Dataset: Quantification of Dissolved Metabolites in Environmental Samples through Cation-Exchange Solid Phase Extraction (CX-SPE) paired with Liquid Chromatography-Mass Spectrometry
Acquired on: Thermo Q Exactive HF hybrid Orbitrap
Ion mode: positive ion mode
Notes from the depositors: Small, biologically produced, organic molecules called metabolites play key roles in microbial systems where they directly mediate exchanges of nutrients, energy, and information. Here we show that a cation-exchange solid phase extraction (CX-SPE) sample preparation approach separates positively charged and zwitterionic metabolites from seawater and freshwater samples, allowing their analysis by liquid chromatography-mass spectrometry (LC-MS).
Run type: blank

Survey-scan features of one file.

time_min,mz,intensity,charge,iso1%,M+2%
0.23,445.383,4.2e4,-,-,-
0.23,126.077,4.0e4,-,-,-
0.23,119.090,1.9e4,-,-,-
0.25,315.301,3.0e4,-,-,-
0.26,90.011,6.1e4,-,-,-
0.26,92.008,3.7e4,-,-,-
0.28,355.103,5.1e4,-,-,-
0.28,512.504,2.5e4,-,-,-
0.28,191.129,2.3e4,-,-,-
0.28,106.066,2.1e4,-,-,-
0.28,211.294,2.1e4,-,-,-
0.28,212.901,2.0e4,-,-,-
0.28,318.300,1.9e4,-,-,-
0.29,294.952,6.4e4,-,-,-
0.29,144.081,3.3e4,-,-,-
0.29,262.144,3.0e4,-,-,-
0.29,506.206,2.9e4,-,-,-
0.29,130.065,2.8e4,-,-,-
0.29,251.223,1.7e4,-,-,-
0.31,144.928,3.2e4,-,-,-
0.31,213.160,2.4e4,-,-,-
0.31,220.170,2.1e4,-,-,-
0.31,388.211,1.8e4,-,-,-
0.31,252.025,1.8e4,-,-,-
0.33,166.975,7.7e4,-,-,-
0.33,399.972,2.7e4,-,-,-
0.33,78.956,2.5e4,-,-,-
0.33,298.176,2.4e4,-,-,-
0.33,245.079,2.3e4,-,-,-
0.33,67.030,2.2e4,-,-,-
0.33,353.079,2.1e4,-,-,-
0.33,121.076,2.0e4,-,-,-
0.33,151.033,2.0e4,-,-,-
0.33,224.128,1.9e4,-,-,-
0.33,88.059,1.6e4,-,-,-
0.36,540.535,2.6e4,-,-,-
0.36,101.079,2.4e4,-,-,-
0.36,218.211,2.0e4,-,-,-
0.36,318.170,1.8e4,-,-,-
0.38,256.059,5.5e4,-,-,-
0.38,126.077,2.8e4,-,-,-
0.38,179.064,2.6e4,-,-,-
0.38,371.327,2.3e4,-,-,-
0.38,170.129,1.8e4,-,-,-
0.39,73.065,3.4e4,-,-,-
0.39,181.109,1.9e4,-,-,-
0.41,82.946,2.2e4,-,-,-
0.41,179.118,2.2e4,-,-,-
0.42,288.144,1.6e4,-,-,-
0.44,137.082,2.1e4,-,-,-
0.44,180.113,1.9e4,-,-,-
0.44,193.159,1.9e4,-,-,-
0.44,132.056,1.8e4,-,-,-
0.47,302.138,3.7e4,-,-,-
0.47,126.077,3.2e4,-,-,-
0.47,249.124,2.4e4,-,-,-
0.47,216.067,2.0e4,-,-,-
0.47,138.055,1.8e4,-,-,-
0.47,158.081,1.6e4,-,-,-
0.47,61.062,1.4e4,-,-,-
0.49,416.021,3.0e4,-,-,-
0.49,226.108,2.5e4,-,-,-
0.49,316.175,1.9e4,-,-,-
0.49,149.117,1.8e4,-,-,-
0.49,261.160,1.6e4,-,-,-
0.50,220.169,2.0e4,-,-,-
0.50,181.097,1.9e4,-,-,-
0.52,140.986,2.0e4,-,-,-
0.54,186.222,4.2e4,-,-,-
0.54,302.305,3.9e4,-,-,-
0.54,578.274,2.1e4,-,-,-
0.54,388.196,2.0e4,-,-,-
0.54,421.233,1.8e4,-,-,-
0.54,316.321,1.8e4,-,-,-
0.54,298.176,1.6e4,-,-,-
0.54,354.336,1.6e4,-,-,-
0.54,135.044,1.5e4,-,-,-
0.55,397.974,4.9e4,-,-,-
0.55,406.057,3.1e4,-,-,-
0.55,252.049,2.5e4,-,-,-
0.55,120.081,2.5e4,-,-,-
0.55,251.055,2.3e4,-,-,-
0.55,94.046,1.9e4,-,-,-
0.55,217.107,1.5e4,-,-,-
0.57,354.051,1.7e4,-,-,-
0.58,230.118,1.9e4,-,-,-
0.58,167.118,1.7e4,-,-,-
0.58,102.075,1.7e4,-,-,-
0.58,421.049,1.6e4,-,-,-
0.60,227.183,2.5e4,-,-,-
0.60,247.166,2.4e4,-,-,-
0.60,141.139,1.6e4,-,-,-
0.61,484.058,3.5e4,-,-,-
0.61,257.165,2.3e4,-,-,-
0.61,227.271,2.1e4,-,-,-
0.61,439.211,1.7e4,-,-,-
0.61,145.985,1.4e4,-,-,-
0.63,149.060,2.1e4,-,-,-
0.63,153.066,1.8e4,-,-,-
0.63,352.321,1.6e4,-,-,-
0.63,251.223,1.6e4,-,-,-
0.64,82.053,1.3e4,-,-,-
0.66,89.060,2.0e4,-,-,-
0.68,228.215,1.8e4,-,-,-
0.69,126.077,3.5e4,-,-,-
0.69,722.510,3.1e4,-,-,-
0.69,217.107,1.8e4,-,-,-
0.69,299.160,1.8e4,-,-,-
0.71,212.164,2.0e4,-,-,-
0.71,101.116,1.5e4,-,-,-
0.71,406.204,1.5e4,-,-,-
0.72,312.276,5.1e4,-,-,-
0.72,366.211,2.5e4,-,-,-
0.72,76.076,1.9e4,-,-,-
0.72,159.031,1.8e4,-,-,-
0.72,182.190,1.7e4,-,-,-
0.72,127.050,1.7e4,-,-,-
0.72,227.267,1.7e4,-,-,-
0.72,304.176,1.6e4,-,-,-
0.72,149.117,1.6e4,-,-,-
0.74,137.082,3.6e4,-,-,-
0.74,164.093,1.9e4,-,-,-
0.74,398.994,1.7e4,-,-,-
0.74,209.013,1.5e4,-,-,-
0.75,318.301,2.0e4,-,-,-
0.75,113.060,2.0e4,-,-,-
0.75,152.071,1.9e4,-,-,-
0.75,94.046,1.8e4,-,-,-
0.75,170.129,1.5e4,-,-,-
0.77,229.199,2.6e4,-,-,-
0.77,149.014,2.0e4,-,-,-
0.77,310.310,1.4e4,-,-,-
0.79,112.095,1.8e4,-,-,-
0.79,193.159,1.5e4,-,-,-
0.79,273.254,1.5e4,-,-,-
0.80,243.150,2.9e4,-,-,-
0.80,695.145,2.2e4,-,-,-
0.80,681.483,1.8e4,-,-,-
0.80,258.279,1.6e4,-,-,-
0.80,75.094,1.5e4,-,-,-
0.80,140.118,1.4e4,-,-,-
0.82,242.284,1.9e4,-,-,-
0.83,227.262,2.1e4,-,-,-
0.83,369.101,1.8e4,-,-,-
0.83,167.154,1.5e4,-,-,-
0.85,410.184,2.2e4,-,-,-
0.85,212.901,1.8e4,-,-,-
0.85,101.035,1.8e4,-,-,-
0.85,421.233,1.5e4,-,-,-
0.86,288.144,1.9e4,-,-,-
0.86,410.374,1.8e4,-,-,-
0.86,98.080,1.7e4,-,-,-
0.86,145.986,1.6e4,-,-,-
0.88,126.078,3.9e4,-,-,-
0.88,210.185,2.4e4,-,-,-
0.88,141.113,2.1e4,-,-,-
0.88,220.169,2.0e4,-,-,-
0.88,524.216,1.9e4,-,-,-
0.88,164.093,1.8e4,-,-,-
0.88,198.112,1.7e4,-,-,-
0.90,372.961,2.5e4,-,-,-
0.90,255.207,1.8e4,-,-,-
0.90,167.118,1.7e4,-,-,-
0.90,409.104,1.7e4,-,-,-
0.90,416.373,1.5e4,-,-,-
0.90,136.112,1.4e4,-,-,-
0.90,286.202,1.4e4,-,-,-
0.91,318.170,2.2e4,-,-,-
0.91,310.311,2.1e4,-,-,-
0.91,165.139,2.1e4,-,-,-
0.91,261.121,2.1e4,-,-,-
0.91,217.089,1.9e4,-,-,-
0.91,135.044,1.4e4,-,-,-
0.93,126.086,2.9e4,-,-,-
0.93,234.185,2.3e4,-,-,-
0.93,177.113,2.0e4,-,-,-
0.93,100.040,1.6e4,-,-,-
0.93,591.404,1.5e4,-,-,-
0.94,150.113,2.2e4,-,-,-
0.94,316.321,1.6e4,-,-,-
0.96,143.118,1.8e4,-,-,-
0.96,82.053,1.5e4,-,-,-
0.97,167.154,1.8e4,-,-,-
0.99,133.064,4.9e4,-,-,-
0.99,289.249,2.4e4,-,-,-
0.99,164.118,2.3e4,-,-,-
0.99,398.994,2.2e4,-,-,-
0.99,212.164,1.8e4,-,-,-
0.99,261.160,1.7e4,-,-,-
1.01,474.144,2.3e4,-,-,-
1.01,228.215,2.1e4,-,-,-
1.01,121.076,1.8e4,-,-,-
1.01,141.139,1.6e4,-,-,-
1.02,314.018,1.3e4,-,-,-
1.04,246.134,1.9e4,-,-,-
1.04,308.197,1.6e4,-,-,-
1.05,506.040,3.0e4,-,-,-
1.05,354.051,2.6e4,-,-,-
1.05,93.034,2.6e4,-,-,-
1.05,421.048,2.2e4,-,-,-
1.05,226.211,2.0e4,-,-,-
1.05,217.107,1.9e4,-,-,-
1.05,105.070,1.8e4,-,-,-
1.05,169.097,1.7e4,-,-,-
1.05,227.252,1.7e4,-,-,-
1.05,217.089,1.6e4,-,-,-
1.05,167.082,1.3e4,-,-,-
1.07,312.041,2.1e4,-,-,-
1.07,127.062,1.7e4,-,-,-
1.07,135.032,1.6e4,-,-,-
1.07,96.058,1.4e4,-,-,-
1.08,353.207,3.4e4,-,-,-
1.08,191.129,1.7e4,-,-,-
1.10,493.327,2.2e4,-,-,-
1.10,397.166,2.0e4,-,-,-
1.10,214.127,1.9e4,-,-,-
1.10,182.118,1.8e4,-,-,-
1.10,251.223,1.7e4,-,-,-
1.12,227.139,2.7e4,-,-,-
1.12,371.229,2.2e4,-,-,-
1.12,416.374,2.0e4,-,-,-
1.12,467.147,1.9e4,-,-,-
1.12,245.150,1.9e4,-,-,-
1.12,357.967,1.8e4,-,-,-
1.12,209.013,1.7e4,-,-,-
1.12,76.076,1.6e4,-,-,-
1.13,371.327,1.9e4,-,-,-
1.13,140.986,1.8e4,-,-,-
1.13,241.003,1.7e4,-,-,-
1.15,120.056,2.4e4,-,-,-
1.15,120.081,2.0e4,-,-,-
1.15,144.102,1.9e4,-,-,-
1.15,226.122,1.8e4,-,-,-
1.15,108.045,1.7e4,-,-,-
1.15,158.081,1.7e4,-,-,-
1.16,112.062,5.1e4,-,-,-
1.16,145.076,2.2e4,-,-,-
1.16,382.201,2.1e4,-,-,-
1.16,261.160,1.9e4,-,-,-
1.18,257.152,8.6e4,-,-,-
1.18,505.121,2.6e4,-,-,-
1.18,318.170,2.1e4,-,-,-
1.18,70.041,1.9e4,-,-,-
1.18,164.136,1.8e4,-,-,-
1.18,155.087,1.7e4,-,-,-
1.18,352.321,1.6e4,-,-,-
1.18,217.089,1.6e4,-,-,-
1.18,156.138,1.6e4,-,-,-
1.18,145.986,1.5e4,-,-,-
1.19,212.901,2.1e4,-,-,-
1.19,164.093,1.8e4,-,-,-
1.19,82.945,1.6e4,-,-,-
1.21,214.127,3.1e4,-,-,-
1.21,540.535,2.9e4,-,-,-
1.21,717.127,2.3e4,-,-,-
1.21,251.985,2.1e4,-,-,-
1.21,145.097,1.9e4,-,-,-
1.21,101.080,1.8e4,-,-,-
1.21,97.051,1.6e4,-,-,-
1.21,152.107,1.4e4,-,-,-
1.21,127.050,1.4e4,-,-,-
1.23,170.027,2.5e4,-,-,-
1.23,314.179,2.4e4,-,-,-
1.23,166.086,2.3e4,-,-,-
1.23,220.170,2.3e4,-,-,-
1.23,398.994,2.1e4,-,-,-
1.23,106.066,2.1e4,-,-,-
1.23,261.121,1.9e4,-,-,-
1.23,112.095,1.7e4,-,-,-
1.23,61.062,1.7e4,-,-,-
1.23,421.233,1.7e4,-,-,-
1.23,193.159,1.6e4,-,-,-
1.24,179.118,2.2e4,-,-,-
1.24,140.118,1.9e4,-,-,-
1.24,222.149,1.5e4,-,-,-
1.24,181.109,1.4e4,-,-,-
1.26,82.049,2.1e4,-,-,-
1.26,493.327,1.8e4,-,-,-
1.26,115.051,1.5e4,-,-,-
1.26,101.060,1.4e4,-,-,-
1.29,121.076,2.2e4,-,-,-
1.29,397.166,2.1e4,-,-,-
1.29,108.081,1.9e4,-,-,-
1.29,143.118,1.8e4,-,-,-
1.30,410.184,2.4e4,-,-,-
1.30,156.102,2.3e4,-,-,-
1.30,245.079,2.1e4,-,-,-
1.30,226.211,1.9e4,-,-,-
1.30,227.243,1.9e4,-,-,-
1.32,191.129,1.6e4,-,-,-
1.34,96.058,1.5e4,-,-,-
1.35,331.202,2.5e4,-,-,-
1.35,211.294,2.3e4,-,-,-
1.35,177.113,1.9e4,-,-,-
1.35,155.087,1.6e4,-,-,-
1.37,369.217,3.6e4,-,-,-
1.37,776.232,3.3e4,-,-,-
1.37,704.212,2.6e4,-,-,-
1.37,354.337,1.7e4,-,-,-
1.38,628.195,6.8e4,1,61,47
1.38,230.118,2.1e4,-,-,-
1.40,554.176,8.9e4,1,40,34
1.40,371.103,4.8e4,-,-,-
1.40,463.130,4.6e4,-,-,-
1.40,480.157,4.4e4,-,-,-
1.40,297.082,4.0e4,-,-,-
1.40,236.081,2.7e4,-,-,-
1.40,190.072,2.6e4,-,-,-
1.40,229.118,2.6e4,-,-,-
1.40,226.211,1.8e4,-,-,-
1.40,406.204,1.7e4,-,-,-
1.40,140.986,1.7e4,-,-,-
1.40,388.197,1.4e4,-,-,-
1.41,223.064,5.5e4,-,-,-
1.41,702.214,5.0e4,-,-,-
1.41,389.112,4.8e4,-,-,-
1.41,594.161,4.4e4,-,-,-
1.41,536.165,3.2e4,-,-,-
1.41,411.260,2.9e4,-,-,-
1.41,381.110,2.7e4,-,-,-
1.41,313.143,2.6e4,-,-,-
1.41,663.453,2.4e4,-,-,-
1.41,288.144,2.2e4,-,-,-
1.41,370.186,2.0e4,-,-,-
1.41,127.050,1.8e4,-,-,-
1.41,493.327,1.7e4,-,-,-
1.43,236.164,2.7e4,-,-,-
1.43,226.108,2.0e4,-,-,-
1.43,524.216,1.9e4,-,-,-
1.43,474.145,1.7e4,-,-,-
1.43,335.978,1.5e4,-,-,-
1.45,421.318,1.6e4,-,-,-
1.45,403.234,1.6e4,-,-,-
1.46,393.286,6.7e4,-,-,-
1.46,434.313,3.6e4,-,-,-
1.46,376.260,3.3e4,-,-,-
1.46,245.079,2.3e4,-,-,-
1.46,251.985,2.0e4,-,-,-
1.46,165.139,1.8e4,-,-,-
1.46,164.093,1.6e4,-,-,-
1.48,255.159,8.2e4,-,-,-
1.48,288.290,5.4e4,-,-,-
1.48,300.217,5.2e4,-,-,-
1.48,272.186,5.1e4,-,-,-
1.48,399.347,2.2e4,-,-,-
1.48,73.085,1.7e4,-,-,-
1.48,371.229,1.7e4,-,-,-
1.48,164.118,1.6e4,-,-,-
1.48,182.118,1.5e4,-,-,-
1.48,316.321,1.4e4,-,-,-
1.49,104.037,8.8e4,-,-,-
1.49,268.170,6.0e4,-,-,-
1.49,269.174,3.4e4,-,-,-
1.49,313.212,2.8e4,-,-,-
1.49,318.170,2.3e4,-,-,-
1.49,299.160,2.1e4,-,-,-
1.49,237.091,2.1e4,-,-,-
1.49,331.186,2.0e4,-,-,-
1.49,158.081,2.0e4,-,-,-
1.49,78.956,2.0e4,-,-,-
1.49,410.374,1.6e4,-,-,-
1.49,190.098,1.4e4,-,-,-
1.51,181.097,2.3e4,-,-,-
1.51,370.234,1.8e4,-,-,-
1.52,293.196,3.9e4,-,-,-
1.52,200.201,2.6e4,-,-,-
1.54,247.166,2.5e4,-,-,-
1.54,279.979,2.2e4,-,-,-
1.54,253.122,2.2e4,-,-,-
1.54,439.211,1.8e4,-,-,-
1.54,180.113,1.7e4,-,-,-
1.56,310.222,3.0e4,-,-,-
1.56,277.981,2.7e4,-,-,-
1.56,296.207,2.6e4,-,-,-
1.56,304.176,2.6e4,-,-,-
1.56,366.211,2.5e4,-,-,-
1.56,255.207,1.8e4,-,-,-
1.57,246.170,6.7e4,-,-,-
1.57,195.138,6.3e4,-,-,-
1.57,279.180,4.0e4,-,-,-
1.57,213.149,4.0e4,-,-,-
1.57,205.144,2.3e4,-,-,-
1.57,135.117,2.1e4,-,-,-
1.57,241.144,2.1e4,-,-,-
1.57,108.081,2.1e4,-,-,-
1.57,145.076,2.0e4,-,-,-
1.59,185.154,5.1e4,-,-,-
1.59,218.139,3.6e4,-,-,-
1.59,296.171,2.2e4,-,-,-
1.60,171.138,8.5e4,-,-,-
1.60,81.071,3.3e4,-,-,-
1.62,95.086,8.5e4,-,-,-
1.62,235.154,6.5e4,-,-,-
1.62,216.159,5.8e4,-,-,-
1.62,239.128,4.5e4,-,-,-
1.62,191.164,4.4e4,-,-,-
1.62,230.175,3.5e4,-,-,-
1.63,185.118,7.6e4,-,-,-
1.63,123.081,7.4e4,-,-,-
1.63,211.133,7.1e4,-,-,-
